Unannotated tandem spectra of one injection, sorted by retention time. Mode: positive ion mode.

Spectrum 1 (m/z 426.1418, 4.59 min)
95.0349[5]  336.1222[4]  362.1434[10]  363.1462[100]

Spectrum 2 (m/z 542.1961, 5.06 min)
163.0845[3]  180.0630[28]  239.1001[39]  267.0950[100]  298.0891[4]

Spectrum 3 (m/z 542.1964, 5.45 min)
180.0631[31]  239.1001[36]  267.0959[100]  298.0894[7]

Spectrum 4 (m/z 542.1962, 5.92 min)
138.0527[3]  180.0631[27]  239.1001[38]  267.0961[100]  298.0899[8]

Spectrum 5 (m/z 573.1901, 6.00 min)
208.0585[8]  209.0624[4]  226.0685[22]  227.0721[9]  298.0895[96]  298.1233[5]  299.0928[100]  341.9802[5]

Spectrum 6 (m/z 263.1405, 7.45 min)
70.0658[100]  86.0970[46]  150.0582[8]  263.1386[23]

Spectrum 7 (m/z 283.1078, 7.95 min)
142.0475[9]  185.0709[27]  211.0865[45]  235.0864[9]  239.0813[23]  247.0864[12]  265.0959[11]  265.1545[11]  265.1898[6]  283.1058[100]

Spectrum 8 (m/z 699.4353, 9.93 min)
229.0747[31]  247.0852[14]  269.1059[7]  333.1735[13]  351.1841[15]  369.1948[100]  387.2059[15]  699.4324[9]

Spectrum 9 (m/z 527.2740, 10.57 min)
70.0658[69]  81.0706[86]  86.0969[100]  93.0703[69]  95.0860[99]  107.0859[91]  119.0859[81]  351.0889[67]  491.2528[89]  509.2618[99]

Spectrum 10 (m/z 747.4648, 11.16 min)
335.2189[10]  437.1933[100]

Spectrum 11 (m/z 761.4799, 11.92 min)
237.1097[25]  238.1130[15]  278.2455[35]  378.2616[100]  408.2737[12]  517.3401[6]  701.4875[9]  719.4973[29]  731.4596[9]  745.4677[61]

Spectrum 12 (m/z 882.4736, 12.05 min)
84.0814[22]  145.9898[14]  173.0372[14]  227.0480[18]  255.0430[16]  257.0583[15]  582.3419[15]  664.3493[22]  782.4536[14]  882.4749[100]

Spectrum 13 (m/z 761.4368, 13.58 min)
237.1098[18]  238.1138[6]  587.4216[8]  631.4056[5]  657.4634[10]  699.4370[5]  700.4427[5]  701.4504[100]  719.4680[11]  745.4490[48]

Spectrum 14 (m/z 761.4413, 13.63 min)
125.0964[4]  163.1125[4]  237.1095[15]  238.1140[5]  587.4241[7]  631.4084[5]  657.4573[10]  701.4507[100]  719.4699[12]  745.4478[44]

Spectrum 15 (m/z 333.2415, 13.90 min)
107.0858[30]  109.1015[100]  111.0807[11]  125.0962[24]  127.1118[23]  133.1012[34]  135.1168[25]  151.1117[22]  207.1742[22]  333.2402[50]

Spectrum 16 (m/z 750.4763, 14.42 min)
107.0865[9]  123.0811[5]  125.0970[9]  126.1006[4]  149.0974[5]  237.1111[4]  688.4539[5]  706.4666[10]  732.4542[10]  750.4695[100]

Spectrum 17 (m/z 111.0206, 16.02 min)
79.0185[10]  82.0533[3]  83.0498[14]  83.0610[8]  87.0046[4]  88.0048[100]  94.0292[3]  97.0100[54]  100.0112[4]  106.0153[4]

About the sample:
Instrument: Q Exactive
Study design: Streptomyces sp. 11-1-2, a potato scab pathogen, was cultured on two nutrient-rich agar media to profile its specialized metabolites, including the phytotoxins nigericin and geldanamycin. Extracts from strain cultures were compared with medium-only controls.
Medium: modified maltose-yeast extract-malt extract agar
Run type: medium control
Study: Metabolomics of plant pathogen Streptomyces sp. 11-1-2
